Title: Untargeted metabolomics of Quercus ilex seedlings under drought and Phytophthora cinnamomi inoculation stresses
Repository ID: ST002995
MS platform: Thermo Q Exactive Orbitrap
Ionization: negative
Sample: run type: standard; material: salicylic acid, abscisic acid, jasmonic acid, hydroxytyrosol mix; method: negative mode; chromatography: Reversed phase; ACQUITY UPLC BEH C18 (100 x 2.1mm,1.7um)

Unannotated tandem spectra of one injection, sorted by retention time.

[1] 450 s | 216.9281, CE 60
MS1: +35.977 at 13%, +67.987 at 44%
78.9591 (100), 96.9696 (42)

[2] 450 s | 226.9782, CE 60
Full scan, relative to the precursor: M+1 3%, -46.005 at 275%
62.9641 (4), 68.9958 (100), 78.9590 (76), 102.9886 (10), 112.9856 (35), 130.9837 (13), 136.9321 (29), 158.9781 (7), 164.9271 (16), 180.9221 (11)

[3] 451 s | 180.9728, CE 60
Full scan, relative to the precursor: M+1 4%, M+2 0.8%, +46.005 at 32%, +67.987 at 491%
68.9958 (100), 78.9591 (4), 86.9864 (21), 92.9199 (3), 112.9856 (43)

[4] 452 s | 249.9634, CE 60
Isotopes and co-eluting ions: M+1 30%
58.9914 (5), 60.9872 (28), 61.9883 (3), 68.9958 (100), 69.9991 (32), 78.9590 (6), 112.9856 (42), 113.9890 (38), 154.9738 (23), 155.9774 (19)

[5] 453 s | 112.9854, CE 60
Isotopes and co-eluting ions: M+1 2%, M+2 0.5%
68.9958 (100)

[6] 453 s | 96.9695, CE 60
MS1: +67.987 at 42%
78.9591 (100), 96.9696 (9)

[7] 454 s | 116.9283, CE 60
99.9258 (91), 116.9285 (100)

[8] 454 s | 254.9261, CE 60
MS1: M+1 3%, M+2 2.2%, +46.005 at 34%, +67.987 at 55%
78.9591 (100), 186.9393 (29)

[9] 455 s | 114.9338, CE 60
68.9958 (100), 97.9313 (23), 114.9340 (25)

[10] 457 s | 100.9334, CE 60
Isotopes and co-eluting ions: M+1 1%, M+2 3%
83.9309 (17), 98.9317 (1), 100.9336 (100)

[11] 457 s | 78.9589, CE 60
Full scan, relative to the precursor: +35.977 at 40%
62.9642 (1), 78.9591 (100)

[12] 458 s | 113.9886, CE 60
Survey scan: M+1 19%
68.9958 (100), 69.9991 (96), 113.9889 (5)

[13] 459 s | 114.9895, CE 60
68.9958 (100), 69.9991 (3), 97.9314 (25), 114.9896 (3)

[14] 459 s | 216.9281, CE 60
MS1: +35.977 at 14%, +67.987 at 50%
78.9591 (100), 96.9696 (44)

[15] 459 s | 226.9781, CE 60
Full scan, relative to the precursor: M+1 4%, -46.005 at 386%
62.9640 (3), 68.9958 (100), 78.9591 (79), 102.9886 (14), 112.9856 (31), 130.9835 (16), 136.9321 (31), 158.9783 (6), 164.9272 (15), 180.9222 (13)

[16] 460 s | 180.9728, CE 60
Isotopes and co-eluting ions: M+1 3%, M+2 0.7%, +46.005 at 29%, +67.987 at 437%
68.9958 (100), 78.9590 (4), 86.9864 (23), 92.9200 (3), 112.9856 (42)

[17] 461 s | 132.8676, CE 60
72.9928 (3), 78.9589 (15), 78.9892 (3), 92.8991 (3), 96.9696 (15), 99.9258 (17), 100.9336 (33), 101.9241 (5), 102.9319 (66), 102.9381 (10), 115.9207 (67), 117.9189 (17), 132.8679 (100)

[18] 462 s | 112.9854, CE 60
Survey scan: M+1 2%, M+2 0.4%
68.9958 (100)

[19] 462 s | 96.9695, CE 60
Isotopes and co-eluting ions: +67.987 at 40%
78.9590 (100), 96.9696 (9)

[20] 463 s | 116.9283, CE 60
99.9258 (90), 116.9286 (100)

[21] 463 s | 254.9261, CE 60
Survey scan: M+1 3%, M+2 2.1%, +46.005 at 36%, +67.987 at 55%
78.9591 (100), 186.9390 (28)

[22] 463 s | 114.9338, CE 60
68.9958 (100), 97.9313 (22), 114.9340 (25)

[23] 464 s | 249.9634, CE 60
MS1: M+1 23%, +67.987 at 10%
58.9913 (8), 60.9871 (29), 61.9881 (5), 68.9958 (100), 69.9991 (30), 78.9592 (7), 112.9856 (48), 113.9889 (48), 154.9737 (21), 155.9773 (23)

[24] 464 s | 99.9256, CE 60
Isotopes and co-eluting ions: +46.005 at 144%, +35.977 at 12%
62.0153 (2), 76.0770 (3), 99.9258 (100)

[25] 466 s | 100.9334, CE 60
83.9309 (16), 100.9336 (100)

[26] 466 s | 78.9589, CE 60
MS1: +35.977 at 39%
62.9640 (1), 78.9591 (100)

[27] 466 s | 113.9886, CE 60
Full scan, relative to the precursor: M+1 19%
68.9958 (100), 69.9991 (96), 113.9888 (5)

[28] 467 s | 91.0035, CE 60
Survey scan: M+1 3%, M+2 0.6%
51.5859 (100), 60.1823 (82), 66.7149 (81), 84.7711 (99)

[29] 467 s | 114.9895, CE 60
68.9958 (100), 97.9313 (25), 114.9900 (3)

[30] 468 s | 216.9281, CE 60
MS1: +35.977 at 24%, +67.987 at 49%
78.9590 (100), 96.9696 (42)

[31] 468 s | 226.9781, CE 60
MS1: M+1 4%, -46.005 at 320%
62.9642 (3), 68.9958 (100), 78.9591 (89), 102.9888 (15), 112.9856 (34), 130.9836 (17), 136.9321 (30), 158.9788 (8), 164.9272 (17), 180.9219 (12)

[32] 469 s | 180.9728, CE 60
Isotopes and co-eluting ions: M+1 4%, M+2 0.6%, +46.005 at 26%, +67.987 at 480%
68.9958 (100), 78.9590 (3), 86.9864 (22), 112.9856 (43)

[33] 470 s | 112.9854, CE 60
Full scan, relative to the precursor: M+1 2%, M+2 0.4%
68.9958 (100)

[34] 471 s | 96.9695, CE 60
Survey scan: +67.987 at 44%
78.9590 (100), 96.9696 (9)

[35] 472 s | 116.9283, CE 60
99.9258 (91), 116.9286 (100)

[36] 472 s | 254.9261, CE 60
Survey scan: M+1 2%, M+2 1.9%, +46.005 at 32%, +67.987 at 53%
78.9590 (100), 186.9391 (27)

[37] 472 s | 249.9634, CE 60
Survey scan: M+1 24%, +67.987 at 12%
58.9915 (7), 60.9871 (27), 61.9881 (4), 68.9958 (100), 69.9991 (31), 78.9590 (3), 112.9856 (43), 113.9891 (43), 154.9736 (29), 155.9772 (22), 174.1918 (3), 226.1466 (3)

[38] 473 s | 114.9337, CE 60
68.9958 (100), 97.9314 (21), 114.9340 (25)

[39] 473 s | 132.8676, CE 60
71.0138 (3), 78.9590 (14), 88.0449 (2), 96.9694 (11), 99.9258 (15), 100.9335 (33), 101.9238 (6), 102.9321 (55), 102.9381 (9), 104.8928 (3), 104.9871 (4), 115.9207 (62), 117.9188 (14), 117.9260 (3), 132.8679 (100)

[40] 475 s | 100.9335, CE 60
83.9309 (16), 100.9336 (100)

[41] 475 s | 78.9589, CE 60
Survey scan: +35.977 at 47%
62.9642 (1), 78.9591 (100)

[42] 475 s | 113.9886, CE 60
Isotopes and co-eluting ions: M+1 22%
68.9958 (100), 69.9991 (94), 113.9889 (4)

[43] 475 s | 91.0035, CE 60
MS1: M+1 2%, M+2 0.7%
55.5642 (87), 63.4392 (88), 66.5354 (87), 86.3619 (100)

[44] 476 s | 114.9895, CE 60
68.9958 (100), 69.9991 (3), 97.9313 (22), 114.9895 (3)

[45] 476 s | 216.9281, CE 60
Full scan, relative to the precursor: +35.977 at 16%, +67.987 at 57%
78.9591 (100), 96.9696 (48)

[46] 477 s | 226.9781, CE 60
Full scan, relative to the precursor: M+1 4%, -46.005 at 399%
62.9640 (3), 68.9958 (100), 78.9591 (75), 86.9938 (4), 102.9887 (16), 112.9856 (27), 130.9837 (16), 136.9321 (28), 158.9785 (8), 164.9268 (12), 180.9224 (11)

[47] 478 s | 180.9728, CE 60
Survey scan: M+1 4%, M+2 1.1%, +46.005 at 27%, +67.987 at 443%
68.9958 (100), 78.9590 (4), 86.9863 (23), 112.9856 (43)

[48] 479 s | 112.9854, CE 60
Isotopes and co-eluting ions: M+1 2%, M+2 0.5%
68.9958 (100)

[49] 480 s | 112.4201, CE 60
68.9957 (100)

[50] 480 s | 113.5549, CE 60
68.9958 (100), 69.9991 (90)

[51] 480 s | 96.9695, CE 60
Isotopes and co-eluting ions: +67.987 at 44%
78.9591 (100), 96.9696 (9)

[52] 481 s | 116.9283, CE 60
99.9258 (85), 116.9286 (100)

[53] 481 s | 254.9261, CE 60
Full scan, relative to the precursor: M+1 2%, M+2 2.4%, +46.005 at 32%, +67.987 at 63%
78.9591 (100), 186.9391 (30)

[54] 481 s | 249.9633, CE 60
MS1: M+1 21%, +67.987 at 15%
58.9914 (7), 60.9871 (23), 61.9883 (5), 68.9957 (100), 69.9991 (32), 78.9589 (5), 112.9856 (47), 113.9890 (46), 154.9738 (27), 155.9771 (28)

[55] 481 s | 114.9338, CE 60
68.9958 (100), 69.9991 (4), 97.9313 (21), 114.9341 (25)

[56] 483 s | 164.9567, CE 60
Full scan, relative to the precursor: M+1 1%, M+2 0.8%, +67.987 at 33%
78.9591 (100), 96.9696 (49)

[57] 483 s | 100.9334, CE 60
83.9308 (16), 98.9321 (1), 100.9336 (100)

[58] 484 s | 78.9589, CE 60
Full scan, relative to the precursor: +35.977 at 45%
62.9642 (1), 78.9591 (100)

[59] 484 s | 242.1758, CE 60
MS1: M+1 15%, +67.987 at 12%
68.9957 (22), 78.9591 (100), 96.9695 (5), 112.9857 (15), 118.9663 (22), 146.9609 (19), 151.8968 (20), 151.9073 (4), 169.9072 (7), 174.9563 (13), 181.1597 (22), 183.8865 (5), 224.1667 (5), 225.1491 (32), 242.1764 (67)

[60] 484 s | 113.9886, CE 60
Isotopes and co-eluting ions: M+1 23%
68.9958 (100), 69.9991 (96), 113.9888 (5)
